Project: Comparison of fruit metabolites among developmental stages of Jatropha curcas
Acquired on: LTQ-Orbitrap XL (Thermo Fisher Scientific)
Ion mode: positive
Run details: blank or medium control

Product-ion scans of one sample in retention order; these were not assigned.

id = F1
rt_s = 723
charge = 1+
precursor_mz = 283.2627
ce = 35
Product m/z,Abund
93.092,4.7
95.071,22.0
97.123,6.3
107.021,6.3
109.133,17.7
111.085,4.0
121.065,13.1
123.123,10.7
135.175,23.8
149.092,18.5
151.120,7.5
163.084,10.3
169.041,5.4
177.198,6.9
191.179,5.5
247.216,59.7
265.162,100.0
267.020,8.7

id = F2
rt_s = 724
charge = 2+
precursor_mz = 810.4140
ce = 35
Product m/z,Abund
308.139,4.9
456.199,4.3
666.052,18.6
666.925,6.4
680.081,79.2
680.910,11.5
681.593,4.6
722.344,7.6
723.012,13.5
727.566,5.8
736.364,100.0
737.110,92.5
788.105,21.1
788.997,7.1
793.579,11.7
801.685,23.3
802.505,4.7
994.419,4.8
1065.463,12.9
1066.458,6.4
1164.511,31.2
1165.547,19.1
1166.563,5.1
1221.471,12.9
1222.677,9.6

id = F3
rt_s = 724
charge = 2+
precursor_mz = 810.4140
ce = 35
Product m/z,Abund
665.838,10.9
666.735,14.7
679.861,49.2
680.665,48.7
722.628,20.2
723.526,4.2
727.994,7.3
736.327,100.0
737.143,98.8
738.521,4.0
788.130,25.5
789.247,7.8
792.735,5.8
793.531,8.0
801.386,6.9
802.036,41.7
994.394,6.8
1065.564,13.2
1066.542,5.9
1164.483,32.6
1165.572,17.8
1166.585,5.7
1221.451,12.5
1222.517,7.5

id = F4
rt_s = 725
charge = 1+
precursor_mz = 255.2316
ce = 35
Product m/z,Abund
95.046,15.6
107.126,4.3
109.039,13.8
111.099,4.2
123.075,18.0
127.041,6.0
137.062,9.2
141.141,5.4
163.210,10.6
213.057,4.9
219.267,44.8
237.143,100.0

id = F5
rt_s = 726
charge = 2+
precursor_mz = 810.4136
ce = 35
Product m/z,Abund
666.069,12.5
680.054,46.6
681.075,11.1
722.512,11.9
727.770,4.5
736.556,100.0
737.546,23.3
787.829,9.8
788.458,5.9
789.192,4.3
793.511,5.1
801.778,13.0
994.401,4.0
1065.342,7.1
1066.451,4.2
1164.444,18.4
1165.420,10.2
1221.463,6.8
1222.535,5.1

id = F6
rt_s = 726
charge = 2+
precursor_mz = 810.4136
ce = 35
Product m/z,Abund
308.180,4.1
456.180,4.2
665.763,10.6
666.585,11.3
679.826,41.4
680.427,41.9
681.063,16.8
722.654,20.7
727.807,5.7
736.377,100.0
737.051,94.8
738.053,10.6
787.811,11.1
788.554,17.1
793.690,8.7
801.792,48.7
802.547,13.1
994.452,7.9
1065.465,16.0
1066.511,5.8
1164.539,29.3
1165.594,19.8
1166.547,4.4
1221.456,8.9
1222.481,9.1

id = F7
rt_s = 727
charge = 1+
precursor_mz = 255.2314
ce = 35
Product m/z,Abund
81.036,15.8
83.012,5.3
97.124,7.6
99.115,5.1
109.112,14.0
111.075,4.6
121.076,22.4
123.057,19.2
127.080,5.0
135.090,24.9
137.053,11.8
141.112,6.9
149.097,18.7
163.109,10.9
177.228,5.1
213.000,4.6
214.037,4.3
219.199,57.8
225.256,4.0
237.137,100.0

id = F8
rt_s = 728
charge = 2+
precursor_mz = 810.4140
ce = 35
Product m/z,Abund
666.119,20.7
667.074,4.3
680.080,83.3
681.124,14.5
722.589,21.1
723.545,4.6
727.638,6.5
736.362,100.0
737.115,98.2
787.851,14.0
788.557,15.6
793.537,10.3
801.823,16.9
994.366,7.4
995.412,4.0
1065.416,11.8
1066.448,7.3
1164.452,33.1
1165.535,20.1
1166.463,5.2
1221.459,16.3
1222.586,9.0

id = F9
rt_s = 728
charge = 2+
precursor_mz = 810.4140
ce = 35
Product m/z,Abund
665.896,12.4
666.563,10.6
679.849,34.0
680.505,40.7
681.555,4.8
722.438,9.2
723.138,8.2
736.324,73.2
737.079,100.0
788.096,20.9
788.857,7.4
793.137,5.6
793.981,4.4
801.928,47.6
994.449,4.7
1065.387,10.2
1066.495,5.2
1164.456,23.1
1165.458,16.6
1166.526,4.5
1221.582,11.5
1222.547,7.1

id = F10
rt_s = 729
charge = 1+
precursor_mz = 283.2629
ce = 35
Product m/z,Abund
95.127,21.6
107.139,4.7
109.092,18.7
121.148,13.0
123.092,8.5
135.090,24.1
149.171,18.8
151.139,7.0
155.083,4.5
163.179,7.5
169.099,5.2
177.139,6.0
191.130,8.5
247.254,55.2
265.173,100.0
267.111,10.1

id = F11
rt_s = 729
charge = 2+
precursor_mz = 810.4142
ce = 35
Product m/z,Abund
308.294,5.9
665.787,11.7
666.532,12.9
679.880,42.7
680.519,37.1
681.476,8.0
722.633,23.8
727.765,6.8
736.367,100.0
737.049,83.0
737.969,11.2
787.759,13.2
788.557,16.6
792.827,4.9
793.612,11.1
801.742,20.2
802.511,6.0
994.304,7.1
1065.429,12.4
1066.459,5.0
1164.486,30.5
1165.541,15.7
1166.552,6.2
1221.458,12.1
1222.509,8.3

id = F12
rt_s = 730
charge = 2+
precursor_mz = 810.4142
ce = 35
Product m/z,Abund
665.833,6.1
666.620,7.3
679.809,22.5
680.500,26.3
722.612,10.6
736.599,100.0
737.651,20.0
788.087,14.3
793.560,6.8
801.747,23.8
802.499,8.7
1065.495,8.1
1164.406,15.9
1165.482,13.0
1166.515,4.0
1221.476,7.5
1222.559,4.7

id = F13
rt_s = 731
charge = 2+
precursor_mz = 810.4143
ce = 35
Product m/z,Abund
308.336,4.7
665.868,14.1
666.670,10.6
680.031,77.6
681.014,17.2
722.631,21.5
723.608,4.5
727.792,6.0
736.416,100.0
737.130,95.4
787.776,11.0
788.475,19.8
793.228,8.6
794.209,4.9
801.794,18.7
994.469,5.7
1065.435,14.3
1066.499,6.9
1164.475,31.0
1165.587,20.9
1166.617,5.7
1221.597,11.1
1222.615,9.9

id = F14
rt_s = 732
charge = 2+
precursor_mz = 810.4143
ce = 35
Product m/z,Abund
665.839,6.6
666.623,7.0
680.063,46.4
681.014,11.5
722.581,11.0
723.533,4.2
736.575,100.0
737.547,24.5
788.079,14.3
789.017,4.5
793.377,6.1
801.913,33.9
1065.393,6.6
1066.458,5.8
1164.454,20.4
1165.491,11.2
1166.633,4.2
1221.496,7.8
1222.530,4.5

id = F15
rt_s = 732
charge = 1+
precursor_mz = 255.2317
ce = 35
Product m/z,Abund
81.012,19.1
83.087,5.4
93.027,4.7
95.100,18.2
97.099,8.6
109.058,15.1
111.080,6.3
121.060,19.4
123.091,20.9
127.069,4.6
135.060,27.0
141.119,9.1
149.144,18.5
163.204,11.4
213.138,4.3
219.276,50.9
237.233,100.0

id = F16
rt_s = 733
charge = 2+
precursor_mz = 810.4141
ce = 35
Product m/z,Abund
308.173,4.3
666.020,22.7
666.970,4.8
679.609,9.4
680.249,90.6
722.615,19.1
723.397,4.6
728.093,6.7
736.382,100.0
737.052,91.0
738.002,6.0
787.937,14.1
788.557,13.5
793.596,12.7
801.742,24.7
994.465,6.4
1065.416,11.2
1066.438,8.2
1164.549,30.1
1165.557,16.9
1166.469,6.6
1221.554,13.8
1222.521,8.1

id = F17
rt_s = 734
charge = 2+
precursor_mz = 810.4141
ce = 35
Product m/z,Abund
308.251,4.5
456.226,4.1
666.076,18.2
667.019,5.0
679.892,51.3
680.561,40.4
681.610,9.2
722.691,21.7
723.605,5.1
736.361,98.6
737.098,100.0
788.164,29.4
789.212,4.8
793.017,4.9
793.722,8.3
801.803,36.6
802.543,11.5
994.452,7.7
1065.429,12.3
1066.411,6.9
1164.492,32.6
1165.637,22.9
1166.580,5.5
1221.511,13.4
1222.575,9.0

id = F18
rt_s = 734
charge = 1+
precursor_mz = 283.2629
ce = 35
Product m/z,Abund
93.041,5.4
95.128,26.5
97.075,7.1
107.110,6.4
109.059,17.0
111.096,4.2
121.135,13.1
123.082,9.1
135.122,24.5
137.078,4.3
149.124,18.1
151.058,9.0
163.192,9.3
165.209,7.6
169.029,5.9
177.214,6.8
241.146,5.6
247.288,51.6
265.139,100.0
266.954,12.4

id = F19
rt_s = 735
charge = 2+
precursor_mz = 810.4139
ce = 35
Product m/z,Abund
308.170,4.2
666.127,27.4
679.886,49.6
680.606,46.8
722.432,13.6
723.086,11.4
727.654,5.3
728.518,4.8
736.328,97.8
737.149,100.0
787.852,15.7
788.644,18.3
793.154,10.9
794.037,6.5
801.718,22.3
994.363,5.8
1065.376,12.2
1066.483,8.5
1164.510,27.9
1165.477,18.2
1166.470,6.0
1221.456,14.2
1222.566,9.5

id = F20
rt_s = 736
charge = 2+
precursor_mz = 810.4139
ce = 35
Product m/z,Abund
665.986,18.3
680.011,65.2
681.054,16.8
722.558,16.8
723.524,4.8
736.348,100.0
737.119,80.5
737.928,7.2
787.874,11.1
788.546,11.2
794.035,5.5
801.794,42.5
802.556,12.9
994.341,5.3
995.400,4.2
1065.443,12.3
1066.518,5.6
1164.511,24.1
1165.556,16.5
1166.505,6.1
1221.530,11.7
1222.419,7.5

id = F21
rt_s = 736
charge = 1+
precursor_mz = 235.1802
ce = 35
Product m/z,Abund
86.051,100.0
87.120,5.3
151.029,4.1
166.078,28.5
221.127,4.4

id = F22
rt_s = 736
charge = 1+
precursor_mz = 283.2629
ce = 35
Product m/z,Abund
93.094,4.5
95.074,22.8
97.133,5.5
107.137,4.9
109.099,15.6
121.118,11.4
123.096,7.5
135.167,22.5
137.142,5.6
149.180,17.1
151.094,6.5
155.021,4.6
163.193,9.2
165.139,6.2
169.107,4.3
241.104,4.1
247.277,48.8
265.159,100.0
267.093,14.2

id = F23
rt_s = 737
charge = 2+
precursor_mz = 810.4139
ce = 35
Product m/z,Abund
308.176,5.4
456.248,4.5
666.096,21.8
667.008,7.9
671.432,4.2
679.888,56.8
680.659,52.6
722.632,20.6
723.411,4.4
727.656,4.3
728.565,4.8
736.364,97.4
737.083,100.0
738.032,8.6
788.091,24.2
788.911,7.3
793.508,12.6
801.309,5.4
802.107,22.8
994.430,9.0
1065.429,16.6
1066.460,8.6
1067.522,4.0
1164.435,28.0
1165.512,22.6
1166.516,5.2
1221.473,14.8
1222.524,8.9

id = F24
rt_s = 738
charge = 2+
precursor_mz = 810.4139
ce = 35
Product m/z,Abund
665.867,7.6
666.579,7.6
679.783,26.8
680.529,27.4
722.629,9.9
736.596,100.0
737.603,18.5
787.818,7.7
788.594,9.9
793.348,4.7
801.803,24.9
802.531,6.2
1065.503,7.6
1164.439,17.5
1165.520,11.8
1221.514,8.0
1222.578,4.8

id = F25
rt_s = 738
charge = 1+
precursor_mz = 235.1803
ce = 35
Product m/z,Abund
86.080,100.0
87.121,6.4
150.999,4.2
166.089,24.3
221.011,5.6

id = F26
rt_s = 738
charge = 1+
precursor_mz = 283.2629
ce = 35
Product m/z,Abund
93.122,5.4
95.066,20.7
107.145,6.1
109.059,19.0
121.158,11.6
123.082,8.0
137.047,5.8
149.073,17.1
151.084,7.5
163.102,10.6
165.112,5.0
168.965,5.7
191.141,5.3
241.067,4.8
247.232,51.3
265.196,100.0
267.057,13.3

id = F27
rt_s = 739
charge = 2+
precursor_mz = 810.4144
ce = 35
Product m/z,Abund
666.161,14.2
679.806,29.2
680.529,31.8
722.576,11.9
723.632,4.3
736.601,100.0
737.592,16.9
788.017,17.4
793.660,7.0
802.114,10.2
1065.498,8.5
1066.420,4.6
1164.414,18.9
1165.501,11.7
1166.544,4.1
1221.474,7.4
1222.547,4.5

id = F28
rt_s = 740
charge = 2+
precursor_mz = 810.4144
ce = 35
Product m/z,Abund
308.199,4.6
666.025,16.2
667.079,5.4
680.035,79.1
680.875,14.4
681.484,6.9
722.622,21.5
723.440,5.0
728.438,5.7
736.428,99.2
737.056,100.0
738.055,10.7
788.064,25.2
789.008,4.9
793.634,10.2
801.325,9.4
802.020,48.7
994.388,7.7
995.433,4.2
1065.353,12.2
1066.511,8.3
1164.521,30.1
1165.533,18.7
1166.397,5.7
1221.490,12.9
1222.569,6.3

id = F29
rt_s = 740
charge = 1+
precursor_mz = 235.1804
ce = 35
Product m/z,Abund
86.038,100.0
87.068,5.4
151.033,4.0
166.113,28.4
221.000,6.4

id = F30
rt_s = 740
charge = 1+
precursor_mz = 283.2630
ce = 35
Product m/z,Abund
93.085,5.2
95.047,25.8
97.098,6.7
107.130,5.7
109.083,18.7
111.086,4.7
121.112,10.9
135.104,24.0
137.037,6.6
151.128,8.2
155.074,4.2
163.201,11.2
165.068,6.2
169.141,5.1
177.118,7.0
191.132,4.4
247.216,57.2
265.139,100.0
266.978,15.8

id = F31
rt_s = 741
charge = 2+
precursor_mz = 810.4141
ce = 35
Product m/z,Abund
308.124,4.9
666.055,21.2
667.017,5.5
680.076,76.1
681.075,18.1
722.389,11.9
723.143,13.1
727.769,4.6
736.329,83.3
737.029,100.0
737.998,5.1
787.810,14.0
788.545,17.1
793.071,8.2
794.015,8.1
801.720,20.4
994.409,6.2
1065.442,11.7
1066.490,6.1
1164.451,29.7
1165.468,18.7
1166.494,8.1
1221.421,11.5
1222.492,9.1
1223.520,4.5

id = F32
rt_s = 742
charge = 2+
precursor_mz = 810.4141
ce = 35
Product m/z,Abund
308.229,4.3
665.979,14.3
666.742,6.6
679.823,45.0
680.654,43.2
722.615,15.4
723.569,4.8
736.345,81.1
737.021,100.0
738.042,9.5
788.182,25.2
789.210,4.6
793.063,6.1
794.007,5.7
801.790,41.4
802.533,11.2
994.399,5.1
995.312,4.5
1065.434,11.6
1066.423,6.7
1164.456,28.4
1165.542,14.4
1166.465,4.7
1221.543,11.4
1222.566,5.5

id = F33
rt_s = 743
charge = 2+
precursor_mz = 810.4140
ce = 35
Product m/z,Abund
665.771,6.5
666.489,6.5
679.764,31.7
680.413,21.7
681.051,7.6
722.332,7.0
723.118,8.7
727.822,4.4
736.549,100.0
737.530,22.1
788.065,16.1
793.154,7.1
801.887,17.7
994.408,4.3
1065.492,8.3
1066.482,4.7
1164.424,17.9
1165.543,12.3
1166.557,4.9
1221.443,9.1
1222.498,5.4

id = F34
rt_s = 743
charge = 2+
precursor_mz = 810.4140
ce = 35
Product m/z,Abund
666.051,10.8
680.052,50.7
681.074,12.3
722.634,14.1
736.553,100.0
737.417,19.5
738.058,5.3
788.089,19.0
793.519,8.9
801.976,28.1
994.443,4.0
1065.351,6.5
1066.429,4.4
1164.484,19.6
1165.525,11.4
1221.516,6.3
1222.527,4.9

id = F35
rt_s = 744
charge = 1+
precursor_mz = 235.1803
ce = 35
Product m/z,Abund
86.092,100.0
166.117,25.4
221.034,4.4

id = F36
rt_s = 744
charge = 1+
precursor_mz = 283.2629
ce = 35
Product m/z,Abund
93.127,4.6
95.054,20.3
109.065,17.0
111.008,4.2
121.074,12.2
135.179,22.6
137.163,6.2
149.131,21.0
151.116,8.3
163.119,9.3
165.189,6.2
177.210,6.7
191.198,6.0
247.296,55.3
265.190,100.0
267.104,9.6

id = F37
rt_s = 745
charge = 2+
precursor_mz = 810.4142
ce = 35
Product m/z,Abund
308.225,4.2
456.283,4.0
666.059,23.2
667.151,5.7
680.066,88.1
681.073,17.7
722.597,20.5
723.638,5.3
727.706,5.4
736.376,100.0
737.117,97.7
788.074,28.1
788.972,6.3
793.614,12.6
801.856,18.7
802.546,5.1
994.323,6.5
1065.468,13.2
1066.465,7.6
1164.467,31.8
1165.546,20.4
1166.500,5.8
1221.465,13.2
1222.562,8.7

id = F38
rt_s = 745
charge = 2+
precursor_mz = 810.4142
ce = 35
Product m/z,Abund
666.049,13.8
679.566,5.1
680.241,48.0
722.459,7.4
723.074,9.2
728.242,4.9
736.632,100.0
737.688,18.6
788.149,15.7
793.205,7.5
801.395,5.3
802.048,27.7
994.392,4.0
1065.314,8.3
1066.435,5.2
1164.502,19.5
1165.605,10.3
1221.508,7.8
1222.566,5.4

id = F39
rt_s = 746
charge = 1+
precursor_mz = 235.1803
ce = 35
Product m/z,Abund
86.074,100.0
87.075,6.3
166.097,28.2
220.993,5.5

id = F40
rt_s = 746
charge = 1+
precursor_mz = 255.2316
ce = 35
Product m/z,Abund
81.063,14.5
83.094,5.5
95.123,14.6
97.131,9.1
107.133,5.2
109.108,12.3
121.115,15.8
123.131,19.3
127.115,4.2
135.076,21.8
137.169,11.8
141.035,6.9
149.163,16.1
163.185,10.9
219.227,40.3
237.172,100.0

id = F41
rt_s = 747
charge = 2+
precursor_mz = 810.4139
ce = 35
Product m/z,Abund
665.892,8.3
666.572,7.7
680.044,48.2
681.002,11.9
722.541,12.3
723.604,4.7
736.558,100.0
737.532,24.2
788.139,15.1
793.117,8.1
794.046,4.4
801.868,15.5
994.449,5.8
1065.463,9.6
1066.471,5.4
1164.481,19.2
1165.472,11.5
1166.471,4.8
1221.607,8.1
1222.585,5.2

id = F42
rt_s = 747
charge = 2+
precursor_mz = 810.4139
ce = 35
Product m/z,Abund
308.138,4.8
456.181,5.1
665.816,11.1
666.618,13.3
680.053,75.0
681.042,20.1
722.711,20.0
723.495,4.4
736.376,100.0
737.072,90.8
738.114,8.2
788.091,25.8
789.011,7.0
793.707,9.8
801.295,6.8
802.016,48.4
994.434,6.2
995.430,4.5
1065.443,15.7
1066.392,7.7
1164.486,30.0
1165.509,17.9
1166.503,6.4
1221.538,13.5
1222.489,8.9

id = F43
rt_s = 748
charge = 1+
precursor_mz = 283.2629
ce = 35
Product m/z,Abund
97.003,6.4
109.137,16.8
111.017,5.3
121.068,12.8
123.114,7.9
137.118,5.8
149.159,17.8
151.140,8.4
155.067,4.9
165.108,7.2
169.092,6.0
177.183,7.3
191.244,6.8
247.290,55.3
265.160,100.0
266.997,16.6

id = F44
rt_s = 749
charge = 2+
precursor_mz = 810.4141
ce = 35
Product m/z,Abund
666.087,11.2
680.029,44.9
681.001,11.5
722.629,10.9
727.922,4.7
736.768,100.0
787.799,8.7
788.617,7.9
793.101,5.2
794.047,4.2
801.880,13.6
1065.471,7.1
1066.493,4.2
1164.462,16.1
1165.538,10.7
1221.439,6.1
1222.515,4.2

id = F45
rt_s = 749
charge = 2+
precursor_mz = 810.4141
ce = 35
Product m/z,Abund
308.299,4.4
666.116,21.8
679.817,41.2
680.601,58.6
722.478,10.9
723.155,9.9
727.713,4.9
736.384,100.0
737.065,95.0
738.170,6.1
787.837,13.6
788.513,18.9
793.142,7.0
794.113,7.0
801.784,43.2
802.554,9.8
994.397,7.4
1065.484,12.6
1066.450,7.3
1164.489,30.3
1165.520,18.1
1166.491,6.3
1221.462,12.2
1222.519,7.7

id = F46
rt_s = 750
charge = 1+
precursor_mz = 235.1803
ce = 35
Product m/z,Abund
86.042,100.0
87.074,7.1
151.091,4.2
166.105,26.0
221.047,4.5

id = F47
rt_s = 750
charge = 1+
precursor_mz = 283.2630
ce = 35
Product m/z,Abund
95.048,25.4
97.044,7.1
107.061,6.6
109.067,15.7
111.127,4.2
121.117,12.4
123.153,8.1
149.141,20.9
151.172,8.3
155.169,4.8
163.162,9.6
165.169,7.1
169.032,6.5
177.174,9.5
191.082,7.0
241.185,4.2
247.235,53.3
265.168,100.0
266.912,19.2

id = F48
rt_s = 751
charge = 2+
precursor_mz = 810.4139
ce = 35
Product m/z,Abund
666.146,20.2
667.102,4.7
680.061,65.6
681.097,16.9
722.350,10.6
723.232,13.4
727.727,6.4
736.344,100.0
736.961,57.7
737.568,28.2
787.791,15.1
788.405,12.9
789.104,4.7
793.060,6.2
793.957,5.9
801.892,25.8
994.371,7.1
995.393,4.4
1065.432,15.1
1066.530,6.2
1164.455,30.4
1165.437,14.6
1166.528,5.8
1221.488,11.4
1222.471,7.7

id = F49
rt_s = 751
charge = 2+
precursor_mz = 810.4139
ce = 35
Product m/z,Abund
666.041,21.3
667.097,4.1
680.089,66.9
681.129,15.0
722.621,15.8
723.611,5.4
736.312,76.7
737.060,100.0
738.018,7.6
787.797,11.9
788.531,15.1
793.170,6.8
801.804,35.2
802.539,10.9
994.404,5.4
1065.442,13.9
1066.466,7.0
1164.446,26.0
1165.541,16.4
1166.542,5.7
1221.477,10.0
1222.451,7.7

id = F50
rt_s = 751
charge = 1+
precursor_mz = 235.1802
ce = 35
Product m/z,Abund
86.085,100.0
166.075,27.1
221.011,6.3

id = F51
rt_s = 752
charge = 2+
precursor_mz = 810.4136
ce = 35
Product m/z,Abund
665.812,5.4
666.499,7.2
679.823,29.8
680.557,21.4
722.331,6.0
722.938,6.0
728.171,4.0
736.602,100.0
737.614,15.6
788.093,15.7
793.571,5.2
801.509,5.3
802.200,11.3
1065.495,7.5
1066.451,4.2
1164.495,17.8
1165.538,9.7
1221.481,7.8
1222.609,4.4
